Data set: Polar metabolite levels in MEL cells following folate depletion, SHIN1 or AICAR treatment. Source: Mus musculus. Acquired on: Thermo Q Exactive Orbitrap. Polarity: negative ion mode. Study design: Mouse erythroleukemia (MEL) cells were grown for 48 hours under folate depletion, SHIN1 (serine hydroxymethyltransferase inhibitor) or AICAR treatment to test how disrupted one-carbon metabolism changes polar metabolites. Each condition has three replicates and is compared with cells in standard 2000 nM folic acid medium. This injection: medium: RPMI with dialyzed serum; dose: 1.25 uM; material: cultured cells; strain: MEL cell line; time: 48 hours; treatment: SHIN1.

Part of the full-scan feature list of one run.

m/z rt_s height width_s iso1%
247.045 136 3.0e5 6 -
319.067 136 2.9e5 7 -
142.014 136 2.4e5 25 -
421.079 136 2.3e5 9 -
242.067 136 2.2e5 7 -
152.035 136 2.2e5 22 -
289.119 136 2.1e5 6 -
404.086 136 2.0e5 9 -
181.062 136 1.9e5 12 -
157.087 136 1.9e5 7 -
376.088 136 1.9e5 7 -
344.062 136 1.9e5 12 -
254.066 136 1.9e5 12 -
265.046 136 1.8e5 13 -
155.035 136 1.8e5 9 -
209.093 136 1.7e5 7 -
700.531 136 1.6e5 66 -
439.099 136 1.5e5 6 -
414.067 136 1.4e5 29 -
179.035 136 1.4e5 4 -
386.073 136 1.3e5 16 -
215.092 136 1.3e5 6 -
183.102 136 1.3e5 6 -
300.072 136 1.2e5 12 -
330.083 136 1.2e5 55 -
398.072 136 1.2e5 7 -
353.062 136 1.0e5 9 -
307.067 136 1.0e5 23 -
213.076 136 1.0e5 10 -
832.609 136 9.5e4 73 -
378.241 136 8.8e4 9 -
227.067 136 8.6e4 16 -
344.035 136 8.5e4 7 -
285.072 136 8.1e4 10 -
269.041 136 8.0e4 7 -
245.066 136 7.7e4 6 -
284.077 136 7.3e4 16 -
340.067 136 6.1e4 12 -
199.097 136 6.0e4 6 -
323.107 137 7.8e5 6 17
298.056 137 4.6e5 12 -
223.036 137 4.4e5 10 -
199.024 137 3.7e5 19 -
241.144 137 3.4e5 6 -
274.056 137 2.3e5 23 -
151.999 137 2.0e5 12 -
320.062 137 1.9e5 17 -
263.077 137 1.6e5 7 -
271.045 137 1.5e5 12 -
207.012 137 1.4e5 14 -
281.077 137 8.6e4 20 -
197.009 137 8.2e4 40 -
383.073 137 8.1e4 27 -
355.078 137 7.7e4 37 -
139.040 137 6.8e4 12 -
194.045 137 6.7e4 38 -
409.099 137 6.6e4 7 -
234.061 139 8.2e5 22 8
329.051 139 4.8e5 14 -
128.011 139 1.7e5 13 -
87.045 139 1.7e5 12 -
94.993 139 7.2e4 136 -
164.035 140 7.3e4 26 -
124.040 142 1.9e5 29 -
240.015 142 6.1e4 7 -
360.057 143 4.1e5 17 -
329.062 143 1.4e5 16 -
130.051 143 1.1e5 95 -
271.009 143 9.4e4 10 -
331.078 143 7.5e4 19 -
208.061 143 7.1e4 16 -
329.099 143 6.0e4 27 -
241.035 144 9.1e5 14 11
303.035 144 8.4e5 16 12
215.019 144 4.2e5 22 11
198.040 144 3.5e5 33 -
326.051 144 2.8e5 25 -
129.055 144 2.1e5 23 -
316.031 144 1.4e5 17 -
108.009 144 1.3e5 10 -
185.056 144 9.5e4 20 -
122.024 144 7.0e4 29 -
728.561 144 6.3e4 89 -
293.051 146 5.8e5 27 11
212.056 146 4.8e5 22 10
121.040 146 2.8e5 14 -
257.030 146 2.3e5 23 -
217.035 146 2.3e5 25 -
185.045 146 1.1e5 33 -
203.002 146 8.0e4 7 -
130.998 147 5.3e5 13 -
300.083 147 2.9e5 19 -
112.985 147 9.9e4 14 -
263.040 147 9.7e4 33 -
194.905 147 7.5e4 43 -
100.040 147 7.0e4 62 -
185.009 149 4.6e5 17 9
213.963 149 1.5e5 10 -
199.007 149 1.3e5 14 -
153.019 149 8.0e4 33 -
139.051 150 6.2e5 14 7
173.056 150 5.9e5 12 7
302.051 150 4.0e5 30 14
273.061 150 3.4e5 23 13
169.014 150 2.6e5 29 -
356.062 150 9.4e4 26 -
137.024 150 6.1e4 24 -
194.009 150 6.0e4 14 -
167.046 152 8.1e5 17 12
197.056 152 6.8e5 17 11
170.009 152 1.5e5 20 -
451.089 152 9.3e4 36 -
226.108 152 8.2e4 19 -
196.061 153 1.8e5 23 -
135.056 153 1.5e5 14 -
390.067 153 1.1e5 26 -
149.001 155 8.0e5 12 -
151.040 155 6.1e5 10 8
317.051 155 3.1e5 20 -
123.020 155 1.6e5 16 -
146.046 155 1.4e5 13 -
200.056 155 1.3e5 32 -
154.051 155 1.2e5 43 -
244.082 155 1.1e5 26 -
199.036 155 6.4e4 20 -
143.035 156 6.2e5 13 8
136.016 156 1.3e5 9 -
166.038 156 1.2e5 12 -
173.045 156 1.1e5 19 -
259.009 156 1.0e5 10 -
301.020 156 8.1e4 13 -
179.011 156 8.0e4 10 -
454.317 156 8.0e4 29 -
834.624 156 6.0e4 55 -
232.046 157 8.0e5 16 11
213.004 157 7.3e5 11 10
187.024 157 7.0e5 24 8
171.012 157 5.4e5 12 -
247.045 157 4.6e5 13 -
113.024 157 2.8e5 16 -
261.025 157 1.7e5 35 -
482.119 157 9.8e4 42 -
125.029 157 9.4e4 14 -
109.029 157 7.6e4 24 -
438.088 157 6.4e4 11 -
397.099 157 6.2e4 30 -
320.098 159 1.2e5 32 -
125.072 159 1.1e5 17 -
198.077 159 8.0e4 17 -
258.061 160 6.4e5 26 11
155.082 160 3.3e5 14 -
310.041 160 2.0e5 11 -
127.003 160 1.9e5 13 -
267.062 160 1.7e5 29 -
227.030 160 1.6e5 20 -
453.088 160 1.3e5 11 -
210.004 160 1.3e5 23 -
92.021 160 1.3e5 11 -
74.991 160 1.1e5 11 -
440.119 160 9.5e4 10 -
483.261 160 8.0e4 16 -
283.022 160 7.5e4 11 -
766.540 160 7.3e4 17 -
88.040 160 7.2e4 14 -
167.035 160 6.8e4 16 -
195.041 160 6.8e4 83 -
331.030 160 6.3e4 11 -
115.003 162 6.8e5 26 -
126.032 162 4.2e5 11 -
219.014 162 4.0e5 20 -
330.046 162 3.9e5 20 17
346.041 162 3.7e5 19 -
112.040 162 2.7e5 11 -
406.099 162 2.5e5 32 -
299.040 162 2.4e5 19 -
138.019 162 1.6e5 23 -
959.023 162 1.5e5 37 80
184.061 162 1.4e5 17 -
280.046 162 1.0e5 19 -
323.061 162 9.1e4 24 -
143.071 162 8.1e4 60 -
381.067 162 7.8e4 26 -
427.099 162 7.0e4 30 -
342.083 162 6.0e4 42 -
156.030 163 9.2e5 13 -
238.035 163 2.5e5 22 -
307.030 163 8.3e4 20 -
136.004 163 6.7e4 16 -
195.114 163 6.7e4 13 -
345.046 165 6.7e5 14 10
125.031 165 3.0e5 13 -
409.062 165 2.1e5 13 -
258.920 165 7.2e4 36 -
83.014 166 3.9e5 13 -
272.041 166 3.3e5 29 -
301.056 166 3.0e5 19 -
170.046 166 2.0e5 63 -
226.072 166 1.9e5 24 -
74.025 166 1.5e5 30 -
201.051 166 1.0e5 17 -
